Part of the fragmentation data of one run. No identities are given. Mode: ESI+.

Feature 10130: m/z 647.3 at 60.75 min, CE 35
455.2=100%, 437.2=87%, 629.3=60%, 611.2=46%, 413.3=20%
473.1=12%, 257.2=10%, 409.4=8%, 449.2=7%, 485.4=7%
551.2=7%, 419.4=6%, 628.6=6%, 573.1=5%, 427.3=4%
445.3=4%, 339.3=4%, 583.3=4%

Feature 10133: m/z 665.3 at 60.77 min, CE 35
647.2=100%, 455.1=52%, 437.2=38%, 473.1=30%, 629.3=22%
283.1=13%, 475.0=12%, 271.1=9%, 429.1=9%, 273.1=9%
301.1=8%, 646.3=7%, 419.3=5%, 411.3=4%, 409.2=3%

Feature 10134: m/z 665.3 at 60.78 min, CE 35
648.2=100%, 456.2=46%, 438.1=29%, 647.6=24%, 630.3=18%
474.2=16%, 473.1=11%, 486.6=10%, 622.5=10%, 283.3=9%
438.9=9%, 621.5=8%, 559.1=8%, 555.8=7%, 649.3=6%
475.8=6%, 309.4=6%, 455.2=6%

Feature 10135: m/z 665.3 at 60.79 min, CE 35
648.8=100%, 439.1=27%, 631.4=27%, 578.4=25%, 649.4=23%
456.5=21%, 474.0=21%, 642.1=18%, 457.3=16%, 571.6=16%
523.2=15%, 647.5=14%, 623.4=13%, 529.2=11%, 595.4=11%
257.1=11%, 576.9=11%, 285.0=10%

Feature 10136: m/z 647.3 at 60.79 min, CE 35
437.2=100%, 455.2=73%, 629.1=67%, 611.3=31%, 413.3=26%
411.3=10%, 473.1=10%, 257.2=9%, 628.4=6%, 367.2=5%
485.2=5%, 551.1=5%, 393.2=5%, 603.4=4%, 593.2=4%
500.6=3%, 315.1=3%, 409.1=3%

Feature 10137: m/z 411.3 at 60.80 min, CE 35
393.3=100%, 392.2=20%, 187.1=11%, 185.9=11%, 283.1=7%
394.2=6%, 314.3=5%, 341.3=5%, 375.2=4%, 364.5=4%
411.4=4%, 269.2=3%, 201.2=3%

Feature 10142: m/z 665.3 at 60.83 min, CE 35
649.3=100%, 648.7=65%, 457.3=50%, 439.4=25%, 285.2=25%
480.4=21%, 475.0=20%, 612.8=20%, 265.9=20%, 631.5=20%
657.8=19%, 414.4=18%, 437.4=17%, 357.0=17%, 623.5=15%
558.7=15%, 455.3=14%, 301.1=14%

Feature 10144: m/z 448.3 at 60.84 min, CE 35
136.0=100%, 430.4=38%, 295.2=16%, 277.2=10%

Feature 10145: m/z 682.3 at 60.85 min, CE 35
441.1=100%, 666.3=84%, 665.1=75%, 610.2=53%, 673.9=49%
462.8=49%, 505.1=40%, 482.3=36%, 551.0=35%, 500.2=34%
377.4=33%, 456.0=31%, 516.3=31%, 268.0=30%, 363.0=30%
648.1=30%, 417.4=29%, 529.3=27%

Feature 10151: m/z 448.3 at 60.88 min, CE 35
136.0=100%, 430.3=41%, 295.2=16%, 277.1=14%

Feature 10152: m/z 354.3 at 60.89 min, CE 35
277.1=100%, 336.2=60%, 295.3=14%, 294.5=11%, 171.0=11%
318.3=5%, 259.3=4%, 182.0=3%

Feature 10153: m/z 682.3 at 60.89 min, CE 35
665.4=100%, 664.4=23%, 658.2=23%, 441.2=19%, 666.3=19%
672.8=17%, 429.3=15%, 632.7=15%, 586.7=14%, 647.5=12%
503.4=11%, 509.4=11%, 560.4=10%, 630.3=10%, 539.4=9%
551.3=9%, 552.1=9%, 585.4=8%

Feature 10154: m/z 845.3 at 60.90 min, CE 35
826.7=100%, 827.4=95%, 809.4=83%, 744.0=51%, 503.5=40%
527.8=39%, 759.4=37%, 659.3=35%, 817.9=33%, 771.3=32%
776.8=32%, 767.7=32%, 683.4=32%, 725.4=30%, 640.4=29%
836.9=28%, 607.0=28%, 630.4=26%

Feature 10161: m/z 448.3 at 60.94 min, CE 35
135.9=100%, 430.3=45%, 295.1=17%, 277.2=15%

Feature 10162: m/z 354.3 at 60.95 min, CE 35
277.3=100%, 336.1=68%, 295.3=19%, 294.4=13%, 171.0=12%
276.7=7%, 182.0=5%, 318.2=5%, 259.2=4%, 313.0=3%

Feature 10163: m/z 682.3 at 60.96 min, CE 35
665.2=100%, 666.0=37%, 619.3=18%, 456.5=17%, 473.6=13%
503.2=12%, 555.2=12%, 245.2=11%, 651.4=11%, 520.7=10%
371.0=10%, 474.4=10%, 458.8=9%, 364.9=8%, 275.3=8%
331.3=8%, 653.3=8%, 339.2=8%

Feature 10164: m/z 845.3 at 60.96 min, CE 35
826.6=100%, 820.9=28%, 653.0=26%, 536.7=24%, 827.7=19%
740.3=18%, 726.1=18%, 799.2=14%, 806.6=12%, 829.0=11%
764.0=11%, 592.3=11%, 664.1=11%, 610.2=10%, 653.8=10%
683.6=10%, 335.4=10%, 642.4=10%

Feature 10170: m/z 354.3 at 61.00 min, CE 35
277.1=100%, 336.2=71%, 295.2=16%, 170.9=11%, 294.3=9%
318.2=3%

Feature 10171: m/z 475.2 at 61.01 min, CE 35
301.1=100%, 222.1=22%, 283.2=14%, 457.3=13%, 456.3=6%
223.0=6%, 217.1=6%, 458.3=5%

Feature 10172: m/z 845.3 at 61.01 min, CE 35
826.4=100%, 682.3=62%, 827.2=43%, 617.1=43%, 567.5=30%
503.5=28%, 461.1=23%, 506.2=22%, 812.7=20%, 747.0=19%
634.6=19%, 599.1=19%, 656.0=18%, 739.1=18%, 566.1=16%
471.5=16%, 813.6=15%, 808.6=13%

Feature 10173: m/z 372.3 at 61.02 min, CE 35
355.3=100%, 354.6=12%, 364.5=12%, 356.3=11%, 337.4=10%
329.2=8%, 326.7=6%, 372.6=5%, 279.1=4%, 363.8=4%
310.1=4%, 255.2=4%, 273.2=4%, 194.2=4%, 205.2=4%
137.2=4%, 187.1=3%, 289.5=3%

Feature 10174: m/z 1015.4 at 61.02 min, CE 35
982.2=100%, 972.1=81%, 822.5=49%, 988.6=47%, 981.5=37%
789.6=36%, 475.3=36%, 294.4=35%, 997.5=34%, 474.3=29%
874.0=29%, 862.5=28%, 615.5=28%, 998.3=27%, 361.1=27%
903.6=25%, 540.4=23%, 692.3=23%

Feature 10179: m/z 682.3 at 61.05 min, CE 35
665.1=100%, 474.9=33%, 663.7=29%, 664.5=29%, 647.2=28%
571.7=16%, 617.9=16%, 472.9=14%, 638.5=14%, 645.8=13%
310.4=13%, 455.3=12%, 628.2=11%, 629.3=11%, 547.8=10%
283.1=10%, 577.2=9%, 585.9=9%

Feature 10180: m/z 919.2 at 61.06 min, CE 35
757.2=100%, 303.0=70%, 465.0=22%, 756.5=11%, 900.5=8%
901.5=4%

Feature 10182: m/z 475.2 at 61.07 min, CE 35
301.1=100%, 222.1=23%, 457.4=16%, 283.2=16%, 217.2=11%
223.0=4%, 236.1=4%, 257.1=3%

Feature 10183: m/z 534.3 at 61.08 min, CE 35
516.3=100%, 517.3=8%, 447.8=4%, 525.0=4%, 534.5=4%

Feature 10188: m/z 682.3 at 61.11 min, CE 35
665.2=100%, 663.3=74%, 664.3=62%, 475.3=40%, 473.3=37%
647.3=32%, 474.5=25%, 611.2=24%, 387.4=24%, 491.8=20%
455.3=20%, 570.4=19%, 629.3=18%, 672.9=18%, 339.4=15%
472.7=14%, 269.1=14%, 646.7=14%

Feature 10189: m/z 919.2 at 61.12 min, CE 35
757.1=100%, 303.0=67%, 465.0=24%, 900.5=9%, 901.4=4%

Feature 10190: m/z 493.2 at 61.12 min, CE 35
301.1=100%, 475.3=32%, 283.2=21%, 433.2=9%, 435.3=6%
199.1=6%, 461.4=6%, 474.3=5%, 188.9=4%, 403.2=4%
327.7=4%, 202.7=4%, 265.2=3%, 431.1=3%, 185.0=3%
319.3=3%, 241.1=3%, 267.2=3%

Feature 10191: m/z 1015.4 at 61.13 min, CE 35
997.6=100%, 467.1=99%, 841.1=71%, 991.3=71%, 715.4=67%
805.5=66%, 996.8=64%, 823.4=52%, 987.7=38%, 579.1=38%
842.4=37%, 746.0=35%, 499.5=28%, 868.6=28%, 414.6=26%
977.6=26%, 705.7=23%, 777.1=21%

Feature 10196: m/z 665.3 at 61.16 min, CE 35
647.1=100%, 455.1=56%, 473.1=39%, 283.1=36%, 437.3=35%
629.2=27%, 475.1=27%, 301.1=18%, 429.1=9%, 611.2=8%
419.2=7%, 285.1=6%, 271.2=6%, 474.5=4%, 273.1=4%
431.3=4%, 411.0=4%, 216.9=3%

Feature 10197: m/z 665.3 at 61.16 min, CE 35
648.0=100%, 456.1=53%, 476.0=48%, 438.3=33%, 283.3=32%
474.2=31%, 630.1=29%, 473.0=29%, 475.1=29%, 301.1=27%
284.2=19%, 612.3=17%, 634.3=15%, 286.1=14%, 455.2=14%
569.1=14%, 271.2=14%, 655.3=14%

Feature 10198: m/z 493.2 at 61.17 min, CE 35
301.0=100%, 283.0=18%, 475.6=11%, 189.1=6%, 474.7=6%
265.1=5%, 447.4=5%, 235.0=4%, 319.9=3%, 216.9=3%
431.2=3%, 201.1=3%

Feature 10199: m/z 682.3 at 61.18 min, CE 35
665.1=100%, 664.3=91%, 673.0=79%, 663.4=64%, 275.1=41%
585.7=37%, 283.0=35%, 605.9=26%, 661.0=26%, 658.8=23%
578.4=22%, 562.3=21%, 647.5=20%, 253.1=20%, 653.0=20%
670.3=16%, 490.0=16%, 628.2=15%

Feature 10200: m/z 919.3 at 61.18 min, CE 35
757.1=100%, 303.1=72%, 465.1=21%, 901.5=8%, 900.6=6%

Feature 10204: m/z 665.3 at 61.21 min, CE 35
647.0=100%, 473.0=65%, 455.2=58%, 283.1=35%, 301.1=33%
629.4=32%, 437.2=31%, 475.1=31%, 271.1=17%, 419.4=8%
411.1=5%, 473.7=5%, 637.9=4%, 265.2=4%, 647.8=4%
646.2=4%, 573.7=4%, 611.2=4%

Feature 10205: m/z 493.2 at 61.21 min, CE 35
301.0=100%, 283.2=18%, 475.4=7%, 474.7=7%, 217.0=4%
447.2=4%, 265.2=3%, 421.1=3%

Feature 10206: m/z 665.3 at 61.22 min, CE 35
648.4=100%, 455.6=70%, 474.2=58%, 284.3=37%, 438.3=35%
647.7=32%, 630.3=31%, 456.4=29%, 283.1=22%, 437.3=18%
509.6=16%, 494.5=15%, 475.2=15%, 473.4=14%, 488.2=12%
570.1=12%, 432.0=12%, 483.5=10%

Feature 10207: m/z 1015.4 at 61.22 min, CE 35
805.5=100%, 997.3=82%, 982.9=58%, 823.5=51%, 707.1=48%
803.9=42%, 841.3=38%, 822.9=33%, 437.1=29%, 996.4=27%
997.9=27%, 531.3=26%, 902.7=22%, 781.0=18%, 704.4=16%
689.3=13%, 425.6=12%, 916.9=12%

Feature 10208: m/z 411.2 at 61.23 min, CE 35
393.2=100%, 375.5=26%, 365.3=11%, 394.1=8%, 231.0=8%
351.1=7%, 358.0=7%, 231.9=7%, 362.1=7%, 376.3=6%
239.1=6%, 381.1=6%, 293.3=6%, 233.1=6%, 321.0=5%
325.1=5%, 352.5=5%, 269.2=5%

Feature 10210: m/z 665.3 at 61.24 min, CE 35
647.3=100%, 455.2=98%, 473.0=97%, 283.1=58%, 437.2=51%
646.6=44%, 475.0=44%, 629.2=42%, 273.2=17%, 301.1=15%
271.1=9%, 611.3=9%, 255.0=8%, 370.9=8%, 620.3=7%
429.1=7%, 217.0=7%, 492.9=6%

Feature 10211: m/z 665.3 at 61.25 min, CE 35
648.4=100%, 456.2=77%, 474.1=76%, 630.3=36%, 473.0=30%
455.3=30%, 647.6=23%, 476.1=19%, 621.5=17%, 410.1=14%
495.8=13%, 575.9=13%, 584.2=13%, 438.4=13%, 570.4=12%
302.2=12%, 420.5=12%, 414.2=10%

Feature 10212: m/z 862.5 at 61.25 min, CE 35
716.4=100%, 408.3=37%, 570.4=33%, 717.5=6%, 390.3=5%

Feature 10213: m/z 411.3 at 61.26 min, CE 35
393.3=100%, 392.3=14%, 376.1=13%, 375.3=11%, 357.9=9%
317.2=9%, 271.1=7%, 315.4=6%, 297.2=6%, 323.2=5%
351.0=5%, 369.2=5%, 293.1=5%, 213.0=5%, 370.3=4%
231.9=4%, 365.1=4%, 282.5=4%

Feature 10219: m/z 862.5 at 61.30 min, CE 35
716.4=100%, 570.4=36%, 408.3=34%, 717.4=8%, 390.3=7%

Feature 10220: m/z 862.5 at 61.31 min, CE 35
716.4=100%, 717.4=76%, 408.4=49%, 570.4=37%, 571.5=23%
409.4=17%, 390.4=9%, 718.5=3%, 391.4=3%

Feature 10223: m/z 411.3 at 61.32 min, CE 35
393.3=100%, 317.2=12%, 353.2=10%, 401.8=9%, 338.7=9%
375.3=9%, 394.3=7%, 392.2=7%, 210.4=7%, 365.0=6%
352.1=6%, 379.3=6%, 383.0=6%, 267.3=5%, 349.1=5%
376.0=5%, 331.1=5%, 239.1=4%

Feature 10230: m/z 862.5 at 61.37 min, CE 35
716.4=100%, 570.4=39%, 408.3=32%, 717.5=7%, 390.3=7%

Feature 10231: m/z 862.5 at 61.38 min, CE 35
716.4=100%, 717.4=60%, 408.3=42%, 570.4=32%, 571.4=17%
409.4=14%, 390.3=9%, 391.3=3%

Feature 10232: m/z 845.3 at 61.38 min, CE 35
826.9=100%, 755.3=50%, 593.6=23%, 813.5=22%, 461.6=21%
803.1=21%, 773.5=20%, 652.3=18%, 698.5=18%, 323.5=16%
691.2=15%, 366.3=14%, 609.7=14%, 711.2=13%, 538.3=12%
673.6=12%, 799.2=12%, 664.7=11%

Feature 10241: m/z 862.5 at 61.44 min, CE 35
716.5=100%, 717.5=79%, 408.3=45%, 570.4=40%, 571.4=19%
409.4=14%, 390.3=9%, 718.5=4%, 391.3=4%

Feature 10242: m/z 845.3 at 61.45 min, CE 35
826.4=100%, 698.5=74%, 827.4=71%, 625.2=59%, 809.5=51%
752.9=48%, 800.6=41%, 801.4=38%, 617.3=33%, 782.2=32%
812.1=28%, 635.5=27%, 683.3=26%, 671.2=25%, 451.0=25%
456.2=25%, 593.3=22%, 395.1=22%

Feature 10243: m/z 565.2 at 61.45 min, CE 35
355.1=100%, 373.0=92%, 547.3=83%, 546.5=40%, 337.2=37%
309.3=23%, 535.3=11%, 467.5=10%, 521.4=9%, 402.3=7%
488.5=6%, 518.4=6%, 270.6=6%, 435.4=5%, 542.9=5%
529.3=5%, 327.2=5%, 195.0=4%

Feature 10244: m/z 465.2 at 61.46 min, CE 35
447.0=100%, 421.1=69%, 231.0=64%, 235.1=64%, 303.2=51%
361.0=46%, 283.3=38%, 448.2=36%, 213.0=34%, 301.0=34%
313.2=29%, 247.1=25%, 343.2=24%, 275.1=22%, 215.2=22%
331.2=20%, 455.9=19%, 188.8=19%

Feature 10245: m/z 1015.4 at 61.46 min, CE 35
683.8=100%, 712.1=72%, 947.4=71%, 1008.5=50%, 822.9=46%
658.7=42%, 897.8=38%, 919.5=33%, 805.4=29%, 800.3=29%
633.0=25%, 921.1=24%, 331.1=24%, 692.7=24%, 852.8=23%
867.7=23%, 791.4=20%, 879.1=20%

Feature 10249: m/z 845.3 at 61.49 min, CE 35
827.5=100%, 812.5=88%, 674.3=85%, 810.0=82%, 739.3=78%
482.1=66%, 698.8=65%, 513.2=57%, 730.8=55%, 829.3=48%
629.6=47%, 826.3=46%, 367.3=43%, 711.5=38%, 591.2=38%
808.8=37%, 648.5=34%, 589.4=32%

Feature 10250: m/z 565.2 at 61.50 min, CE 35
355.1=100%, 373.2=92%, 547.3=58%, 337.2=45%, 372.5=32%
529.0=22%, 556.5=17%, 309.0=15%, 387.6=9%, 548.1=9%
292.2=9%, 428.2=8%, 483.8=8%, 546.3=8%, 527.4=7%
299.1=7%, 456.8=6%, 347.3=6%

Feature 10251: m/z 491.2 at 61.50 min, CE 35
299.2=100%, 473.2=44%, 472.4=14%, 349.4=13%, 444.4=9%
350.3=7%, 455.3=7%, 359.3=7%, 297.2=6%, 337.0=6%
431.1=6%, 437.4=6%, 291.1=6%, 366.4=5%, 464.0=5%
445.2=5%, 301.3=5%, 281.0=4%

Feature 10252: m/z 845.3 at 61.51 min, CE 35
827.5=100%, 801.4=93%, 787.6=66%, 830.2=65%, 799.9=55%
700.8=51%, 809.4=45%, 770.3=45%, 594.3=44%, 792.0=42%
626.4=42%, 796.4=41%, 483.2=38%, 600.7=37%, 756.5=36%
774.7=35%, 461.5=33%, 811.5=32%

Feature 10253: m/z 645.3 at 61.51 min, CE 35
613.2=100%, 522.3=16%, 453.2=7%, 627.3=5%, 595.2=5%
490.2=5%, 448.2=3%

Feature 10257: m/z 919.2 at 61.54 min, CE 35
757.1=100%, 303.0=78%, 465.1=22%, 900.4=12%, 756.5=11%
901.5=6%, 302.3=4%

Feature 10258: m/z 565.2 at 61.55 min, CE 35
373.0=100%, 355.1=79%, 547.1=59%, 337.2=24%, 546.3=21%
529.0=17%, 385.1=9%, 488.6=5%, 482.6=5%, 419.2=5%
172.9=5%, 238.1=4%, 403.5=4%, 491.3=4%, 535.3=4%
309.3=4%, 508.5=3%, 531.6=3%

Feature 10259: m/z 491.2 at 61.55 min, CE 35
299.0=100%, 473.3=43%, 350.2=26%, 304.2=7%, 329.4=6%
472.3=6%, 434.1=5%, 364.3=4%, 318.5=4%, 374.4=4%
276.2=3%, 232.4=3%, 445.4=3%, 199.1=3%

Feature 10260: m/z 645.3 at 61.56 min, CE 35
613.2=100%, 522.3=12%, 490.2=5%, 492.2=5%, 627.3=5%
595.4=3%

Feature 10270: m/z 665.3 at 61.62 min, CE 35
473.0=100%, 455.3=72%, 647.0=56%, 629.2=31%, 647.6=18%
646.3=16%, 437.2=14%, 616.0=12%, 503.4=9%, 409.3=9%
349.1=8%, 548.5=8%, 257.1=8%, 633.6=7%, 638.1=7%
508.0=7%, 429.2=6%, 441.4=6%

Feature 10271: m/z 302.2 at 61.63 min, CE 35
270.1=100%, 253.1=15%, 216.1=6%

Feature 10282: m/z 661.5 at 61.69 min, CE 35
643.2=100%, 629.3=73%, 538.2=14%, 628.5=13%, 625.4=12%
619.3=11%, 508.3=11%, 469.2=10%, 407.1=8%, 580.4=7%
357.2=7%, 611.2=7%, 325.1=6%, 453.0=5%, 618.2=5%
570.2=5%, 585.5=5%, 451.5=5%

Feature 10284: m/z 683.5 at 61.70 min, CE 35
353.1=100%, 651.2=47%, 665.2=42%, 647.3=17%, 652.1=13%
489.5=11%, 317.2=10%, 335.3=10%, 648.4=8%, 674.0=7%
607.4=6%, 666.1=6%, 517.7=6%, 518.8=6%, 654.3=5%
575.9=4%, 565.4=4%, 629.3=4%

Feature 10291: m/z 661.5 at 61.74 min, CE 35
629.3=100%, 643.2=96%, 508.4=18%, 507.7=14%, 625.2=13%
496.0=12%, 611.4=12%, 356.8=12%, 325.1=11%, 538.1=10%
464.2=10%, 634.7=6%, 476.3=5%, 469.4=5%, 506.3=4%
620.4=4%, 380.8=4%, 204.1=4%

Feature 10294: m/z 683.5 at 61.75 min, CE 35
353.2=100%, 651.3=53%, 665.3=26%, 317.3=23%, 335.3=13%
666.2=12%, 525.2=8%, 647.4=7%, 674.4=7%, 369.2=6%
639.4=5%, 652.3=4%, 327.3=4%, 379.2=3%, 564.9=3%
507.3=3%

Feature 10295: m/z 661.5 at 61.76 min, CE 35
630.3=100%, 644.2=66%, 629.7=26%, 612.0=10%, 509.1=10%
357.9=8%, 326.3=7%, 620.3=7%, 525.8=6%, 619.4=6%
325.2=6%, 590.8=4%, 508.1=4%, 522.8=4%, 269.0=4%
558.3=4%, 617.0=4%, 533.3=3%

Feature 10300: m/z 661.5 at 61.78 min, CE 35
629.2=100%, 643.3=47%, 508.3=13%, 538.1=7%, 325.2=7%
625.1=5%, 619.3=5%, 357.1=5%, 494.2=4%, 526.2=4%
522.2=4%, 464.2=4%, 496.1=4%, 611.3=3%, 615.2=3%

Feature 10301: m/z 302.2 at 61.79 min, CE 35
270.1=100%, 253.1=13%, 216.1=6%

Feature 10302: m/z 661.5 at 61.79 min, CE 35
630.3=100%, 644.1=62%, 508.5=15%, 326.1=12%, 620.3=8%
586.5=7%, 495.1=7%, 612.5=7%, 356.9=7%, 325.0=7%
497.1=6%, 525.3=6%, 629.6=6%, 637.8=4%, 476.3=4%
470.5=4%, 464.1=4%, 303.2=4%

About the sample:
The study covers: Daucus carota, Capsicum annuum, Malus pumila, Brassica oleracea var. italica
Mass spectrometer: LTQ-FT (Thermo Fisher Scientific)
Sample: isolate: KDRI2022_SE62_KP006; tissue: fruit; organism: Solanum melongena
Dataset: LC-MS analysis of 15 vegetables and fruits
